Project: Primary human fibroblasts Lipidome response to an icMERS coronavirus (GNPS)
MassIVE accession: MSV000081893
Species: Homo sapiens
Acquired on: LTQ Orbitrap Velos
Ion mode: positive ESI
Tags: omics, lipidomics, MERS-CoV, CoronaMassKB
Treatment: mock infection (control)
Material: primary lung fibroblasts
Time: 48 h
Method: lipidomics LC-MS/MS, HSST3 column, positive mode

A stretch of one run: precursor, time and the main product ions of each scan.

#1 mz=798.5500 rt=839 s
strong (>30%): 133.0856 233.1892 277.2156 278.2187
medium (5-30%): 90.0629 121.0645 131.0699 134.0889 147.0800 148.0832 165.0904 166.0941 177.1114 178.1149 227.1998 234.1925 235.1956 279.2220

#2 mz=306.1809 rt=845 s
strong (>30%): 306.1844
medium (5-30%): 222.0790 223.0763 288.2080
weak (<5%): 149.1094 180.1558 184.2311 250.2506 260.2302 278.2829 287.2546 289.1702

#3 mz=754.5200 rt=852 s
strong (>30%): 133.0856 233.1892 277.2155 278.2187
medium (5-30%): 90.0629 121.0645 131.0700 134.0889 135.0896 147.0800 165.0904 166.0940 177.1115 178.1149 227.1997 234.1925 235.1958 279.2219

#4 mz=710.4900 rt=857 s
strong (>30%): 133.0854 134.0888 233.1888 277.2155 278.2188
medium (5-30%): 90.0628 121.0643 122.0678 135.0898 147.0798 148.0833 165.0906 166.0937 177.1114 178.1147 234.1924 235.1954 279.2217

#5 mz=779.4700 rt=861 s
strong (>30%): 133.0855 233.1894 277.2150
medium (5-30%): 121.0644 131.0696 147.0797 149.0948 165.0903 175.0961 177.1112 227.1994 228.2041 259.2039 309.6780 352.8536 397.4200 710.3508 755.7413

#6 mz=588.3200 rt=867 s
strong (>30%): 135.0801 136.0834 286.1512 326.1822 571.2942
medium (5-30%): 107.0489 133.0645 134.0678 137.0865 173.0955 174.0989 285.1477 287.1538 325.1788 327.1853 421.2264
weak (<5%): 191.1059 420.2238

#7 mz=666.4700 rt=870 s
strong (>30%): 133.0856 134.0888 277.2155 278.2185 564.3716 582.3816
medium (5-30%): 90.0628 121.0646 165.0905 166.0941 177.1118 178.1146 233.1893 234.1924 279.2221 480.3143 498.3244 563.3677

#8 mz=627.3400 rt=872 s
strong (>30%): 489.3172
medium (5-30%): 133.0848 255.1164 264.1988 341.3044
weak (<5%): 106.8880 116.8802 126.0688 213.0983 223.7498 250.2870 300.1285 339.1672 353.1463 413.2241 498.4418 537.5140

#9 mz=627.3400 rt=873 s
strong (>30%): 341.3488 489.4101 567.5551 609.4446 610.3295
medium (5-30%): 313.1590 323.3240 397.2731 488.6621 497.5111 515.5012 551.5638 564.5112 569.5081 591.2512 595.4819 618.4759 619.0828

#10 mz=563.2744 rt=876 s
strong (>30%): 503.4485 505.4935 544.5257 545.5860 546.5253 554.6737
medium (5-30%): 450.4180 451.4297 461.4161 475.3122 479.4961 487.4759 489.4475 504.3712 527.6391 528.5547 531.4053 533.5157

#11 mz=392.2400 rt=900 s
strong (>30%): 307.1836 308.1861 392.2434
medium (5-30%): 306.1807
weak (<5%): 222.1257 224.1135 309.1703 363.2462 364.2496 374.2405

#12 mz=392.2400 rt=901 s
strong (>30%): 306.2136 307.1970 308.1796
medium (5-30%): 309.1856 363.2555 374.2779
weak (<5%): 223.1455 224.0614 289.2785 290.2858 364.2825 373.3795

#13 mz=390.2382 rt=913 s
strong (>30%): 306.2574
medium (5-30%): 307.2017
weak (<5%): 223.1352 362.3100 372.3038

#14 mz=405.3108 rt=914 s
strong (>30%): 170.0755
medium (5-30%): 169.1141 387.3113
weak (<5%): 151.1063 155.0713 247.2089 279.1848 306.2087 320.2503 330.2495 331.2581 347.3367 348.1924 349.2629 358.3799 369.3794 386.2972 388.2339

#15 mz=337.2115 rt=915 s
strong (>30%): 319.3138
medium (5-30%): 125.1548 177.1428 191.2143 193.2184 209.1632 251.2465 263.2494 277.2377 281.1724 283.3013 301.2925 309.2607
weak (<5%): 109.1295 179.1632 195.1010 305.2598 320.3411

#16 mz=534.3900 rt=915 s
strong (>30%): 133.0856 134.0889 165.0905 277.2160 278.2187 279.2218 405.2371 517.3627
medium (5-30%): 90.0629 121.0645 166.0940 177.1115 178.1150 209.1160 210.1201 233.1894 234.1926 404.2344

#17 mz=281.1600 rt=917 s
strong (>30%): 206.0551 207.0299 263.1899
medium (5-30%): 149.0105 149.9488 151.0066 205.0833 235.2166 245.1739
weak (<5%): 123.1112 165.1569 221.1668 223.2202 225.1803 249.2239 253.2467 262.3083 264.1716

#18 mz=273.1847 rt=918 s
strong (>30%): 255.2351
medium (5-30%): 149.0692 217.2656 245.2437 255.9699
weak (<5%): 151.1747 175.1118 177.2297 189.2125 203.2418 227.2483 231.2313

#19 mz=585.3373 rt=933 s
strong (>30%): 216.1165 371.2358
medium (5-30%): 298.1648 453.3144 538.3842
weak (<5%): 123.0994 159.0183 202.0848 227.1778 242.1094 255.1590 324.2470 331.1877 372.0809 397.3043 416.2725 567.4603 568.4476

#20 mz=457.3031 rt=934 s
strong (>30%): 123.1166 199.0722 299.1615
medium (5-30%): 101.0955 106.8925 123.0411 149.0582 181.0819 210.9749 251.1967 255.1201 267.1972 283.2304 342.1584 372.1591 399.2516 423.0225 432.2244

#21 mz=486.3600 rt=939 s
strong (>30%): 399.3357
medium (5-30%): 468.4302 469.4172
weak (<5%): 116.0615 198.1891 302.3258 400.3271 401.3423 409.4893 425.4099 426.2543 427.4062 428.4437 438.4536 439.4699 451.4112 454.4556 467.4541

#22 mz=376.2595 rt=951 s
strong (>30%): 358.2869
medium (5-30%): 293.1815 302.2482 341.2505 359.2650
weak (<5%): 98.0677 316.3068 340.2969 357.3160

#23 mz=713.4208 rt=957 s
strong (>30%): 216.1226 713.4214
medium (5-30%): 123.1167 242.1382 298.2009 499.3006
weak (<5%): 102.0913 115.0388 159.0650 166.1588 176.0915 202.1070 324.2166 416.2271 459.2697 538.3370 581.3790

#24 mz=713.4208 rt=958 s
strong (>30%): 216.0622 298.1428 499.3368 581.4191
medium (5-30%): 159.0380 416.2483 538.4540
weak (<5%): 242.0955 255.1722 367.3832 406.3854 459.3725 499.9439 525.4422 582.4054 677.5964 678.6213 695.5795

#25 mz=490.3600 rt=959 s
strong (>30%): 104.1068 133.0856 431.2159
medium (5-30%): 121.0646 122.0682 134.0889 146.9813 165.0905 166.0939 233.1894 234.1921 235.1960 277.2155 278.2188 279.2222 285.2416 360.2091 361.2107

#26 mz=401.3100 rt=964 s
strong (>30%): 101.0958 143.0100 199.0722 200.0752 201.0765 301.1670
medium (5-30%): 98.9839 100.9881 102.0992 119.0486 124.9988 127.0040 144.0134 145.0142 299.1581 300.1655 340.2263 383.3304

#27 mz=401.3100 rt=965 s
strong (>30%): 301.1712 384.3247
medium (5-30%): 299.1824 300.1945 383.3395
weak (<5%): 199.0915 200.0683 201.1388 302.0447 365.3554

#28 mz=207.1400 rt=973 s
strong (>30%): 149.1126 151.0647 189.1733
medium (5-30%): 109.1213 123.0615 133.0548 135.0341 137.1085 161.1592 163.1695 165.1610 179.0470
weak (<5%): 101.1239 111.1104 121.1470 125.0975 131.1146 147.1054

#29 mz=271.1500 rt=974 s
strong (>30%): 121.0646
medium (5-30%): 93.0698 133.0857 147.0802 165.0906
weak (<5%): 91.0542 103.0542 119.0490 119.0854 149.0958 209.1167 215.1426 271.1472

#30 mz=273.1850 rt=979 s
strong (>30%): 255.1945
medium (5-30%): 217.1879 245.2180
weak (<5%): 135.1337 149.1557 163.1259 166.1481 175.1084 189.1721 199.2028 201.2468 203.1945 211.2032 227.2084 229.2123 231.2937 241.2801 256.1947

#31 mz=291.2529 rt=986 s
strong (>30%): 245.1895 273.1842
medium (5-30%): 133.0857 135.0802 149.0594 151.0962 175.1113 179.0698 189.0905 189.1269 191.1062 193.0853 203.1062 203.1424 207.1010 213.0903 217.1217 255.1738

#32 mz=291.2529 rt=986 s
strong (>30%): 151.0396 273.1785
medium (5-30%): 89.0534 133.0276 229.1725 245.1675
weak (<5%): 149.1019 167.0216 179.0283 185.1321 193.0412 203.1195 207.0894 217.1336 221.1432 235.1351 247.2007 274.1840

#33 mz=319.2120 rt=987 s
strong (>30%): 197.1843 263.1958 301.2685
medium (5-30%): 135.0292 137.1372 149.1225 151.1973 165.1343 179.1960 191.1625 205.1627 207.0765 217.2055 259.2820 261.2360 273.2885 277.2785 283.3286

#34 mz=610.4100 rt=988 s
strong (>30%): 355.0755 593.4544
medium (5-30%): 227.1535
weak (<5%): 221.0515 267.0668 281.0555 356.0248 371.1743 577.1719 592.4624 594.1079

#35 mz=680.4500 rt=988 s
strong (>30%): 103.0389
medium (5-30%): 104.0421 105.0429 121.0646 147.0649 165.0905 233.1890 234.1928 277.2161 278.2191 279.2215 495.2780 578.3513
weak (<5%): 147.0802 166.0941 235.1962 494.2912 596.3668

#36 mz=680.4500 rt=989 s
strong (>30%): 235.1309 277.2579 278.2169 279.1746 550.3939 662.4937 663.5318
medium (5-30%): 191.1409 234.2975 236.1124 280.1397 321.2409 322.2834 323.2314 549.3623 551.3754 577.4952 578.5085

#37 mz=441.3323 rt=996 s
strong (>30%): 381.3046 383.2335 423.3454 424.3409
medium (5-30%): 216.1683 251.1861 269.2008 281.2784 283.2942 309.2912 325.3274 334.7497 339.3029 367.3247 385.2338 395.3613 396.4445 409.3323

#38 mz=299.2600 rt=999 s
strong (>30%): 271.3325 281.2156 282.2780
medium (5-30%): 177.1456 199.0025 201.1115 215.0935 221.2277 225.1676 229.2419 239.2767 241.1281 243.1970 253.2737 263.2712
weak (<5%): 200.1203 257.2075 267.1958

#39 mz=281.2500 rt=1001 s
strong (>30%): 245.2151 263.2038
medium (5-30%): 123.0848 207.1237 221.1641 223.1874 225.1536 264.1180
weak (<5%): 137.0973 151.0299 155.1249 165.0799 169.1629 179.1269 205.2555 211.2257 235.2206 239.2547

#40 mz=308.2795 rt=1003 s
strong (>30%): 290.2715 291.2939
medium (5-30%): 109.0957 123.1182 138.0559 168.1071 182.0583 207.2090 209.1892 224.2030 238.0878 251.2246 252.2047 266.1849 276.2888 280.2327
weak (<5%): 206.1249 248.1880

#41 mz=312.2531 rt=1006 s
strong (>30%): 183.0578
medium (5-30%): 281.2438 294.2419 295.2536
weak (<5%): 165.1840 253.2987 263.2826 266.3139 270.3006 280.3219 284.3436 293.2482

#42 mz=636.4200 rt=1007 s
strong (>30%): 103.0388
medium (5-30%): 104.0421 105.0428 121.0644 147.0647 165.0904 233.1891 234.1925 277.2156 278.2187 279.2219
weak (<5%): 122.0680 133.0855 147.0799 166.0938 235.1172 235.1957 636.4263

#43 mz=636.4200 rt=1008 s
strong (>30%): 507.3820 619.4515
medium (5-30%): 165.0648 191.0874 235.0626 236.0551 237.0794 277.1718 278.1915 279.1654 280.1311 281.1631 321.1251 322.2286 323.2102 506.2870 618.4974
weak (<5%): 524.4642

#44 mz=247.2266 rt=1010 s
strong (>30%): 107.0559 229.2485
medium (5-30%): 89.0729 149.0763 163.1767 177.1017 189.1701 191.1454 219.2222
weak (<5%): 121.1367 123.1130 135.0516 141.1532 151.1955 175.1894 185.1940 201.2339 205.2173

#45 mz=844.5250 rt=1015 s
strong (>30%): 227.1769 827.6403
medium (5-30%): 227.8121 487.4222 531.4131 659.7662 826.7590
weak (<5%): 235.1373 271.2898 331.2932 359.2654 363.2989 451.3510 601.5468 732.6035 739.7161 757.7112 835.8623

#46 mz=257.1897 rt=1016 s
strong (>30%): 239.2192 257.1891
medium (5-30%): 135.0472 173.1701 183.1843 187.1378 201.1715 215.1321 221.2266 225.2543 229.1310 240.1129
weak (<5%): 145.1639 160.8708 170.1971 184.2060 197.2064 199.1974

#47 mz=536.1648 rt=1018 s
strong (>30%): 149.0443 281.0503 299.0609 415.0353
medium (5-30%): 167.0549 221.0834 223.0628 239.0938 341.0169 344.9750 359.0272
weak (<5%): 147.0650 225.0418 283.0289 297.0813 326.9646 355.0680 503.1057

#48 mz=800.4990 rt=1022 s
strong (>30%): 227.1555 783.5648
medium (5-30%): 227.8311 487.3758 531.4849 782.6284
weak (<5%): 235.1402 255.3092 271.2750 359.2838 451.2951 601.4232 615.7021 619.4550 695.6538 701.1207 713.5642 791.6752

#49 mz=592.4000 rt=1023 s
strong (>30%): 103.0388
medium (5-30%): 104.0421 105.0429 121.0645 147.0649 165.0905 166.0942 233.1893 234.1924 277.2156 278.2188 279.2219
weak (<5%): 122.0678 147.0801 210.1203 235.1171 235.1959 236.1204

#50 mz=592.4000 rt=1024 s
strong (>30%): 462.3270 463.2950 575.4764
medium (5-30%): 209.1114 210.1116 235.1340 236.1771 237.1293 277.2594 278.2424 279.1841 280.1226 281.1891 321.2837 322.2772 323.2766 461.3416 574.5359

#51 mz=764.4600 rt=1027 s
strong (>30%): 729.3937
medium (5-30%): 157.0012 271.1270 385.2142 579.5967 687.4194
weak (<5%): 229.1675 270.1676 499.3274 517.4136 577.7223 613.4583 704.6670 706.4802 727.6962 732.7062 746.5236 747.5651

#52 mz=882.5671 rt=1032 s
strong (>30%): 298.2080 385.2959 467.3971 499.3768 581.4750 668.5125 699.5094 750.6318
medium (5-30%): 216.1568 416.2631 585.4766 731.6956 795.6862 864.6346 865.7096 882.5774
weak (<5%): 485.3951 821.6562

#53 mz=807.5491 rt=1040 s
strong (>30%): 563.3679 647.4257
medium (5-30%): 581.3797 665.4355 731.4822 749.4934
weak (<5%): 103.0388 184.0726 227.1986 228.2039 255.2307 545.3538 591.3620 629.4127 675.4178 720.4598

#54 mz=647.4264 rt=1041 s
strong (>30%): 563.3686 647.4266
medium (5-30%): 406.2226 462.2850 489.2961 507.3062
weak (<5%): 423.2486 479.3126 480.2950 545.3586 573.3516 591.3630

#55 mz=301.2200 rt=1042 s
strong (>30%): 140.1430
medium (5-30%): 135.0800 141.1465 149.0594 189.0904 203.1060 217.1216 263.7324 264.2338 283.2047
weak (<5%): 123.1167 163.0750 175.1112 179.1427 201.1265 227.1426 231.1371 245.1530

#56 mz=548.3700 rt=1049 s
strong (>30%): 417.2840 418.2621 419.2596 505.3022 530.4084 531.4202
medium (5-30%): 165.0640 209.0620 235.0895 236.0813 237.1047 253.1283 254.1554 277.2219 278.2348 279.2087 322.2535 323.2259

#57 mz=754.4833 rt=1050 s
strong (>30%): 371.2478 385.3755 453.3738 654.5143
medium (5-30%): 184.1750 202.0999 302.2063 324.2974 467.4971 585.5569 614.5418 707.6941 736.5312
weak (<5%): 372.1694 397.2684 655.4231 695.6952 745.7793

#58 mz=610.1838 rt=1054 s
strong (>30%): 285.0092 355.0693
medium (5-30%): 149.0446 167.0553 221.0838 239.0944 281.0508 299.0614 344.9758 400.9839 415.0356 418.9946
weak (<5%): 184.0731 225.0422 266.9988 359.0284 373.0804 489.0545

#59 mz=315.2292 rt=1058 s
strong (>30%): 245.2517 297.3008
medium (5-30%): 149.0769 175.0756 195.1150 203.1944 217.2473 231.1635 241.2157 255.1971 257.2703 259.1818 269.2076 273.2798 279.2461 283.2773 287.1675 298.2460

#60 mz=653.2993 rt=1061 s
strong (>30%): 597.3416
medium (5-30%): 541.3124 579.3464 635.4091
weak (<5%): 523.3421 569.4464 581.3324 595.5396 598.0345 607.4169 636.4305
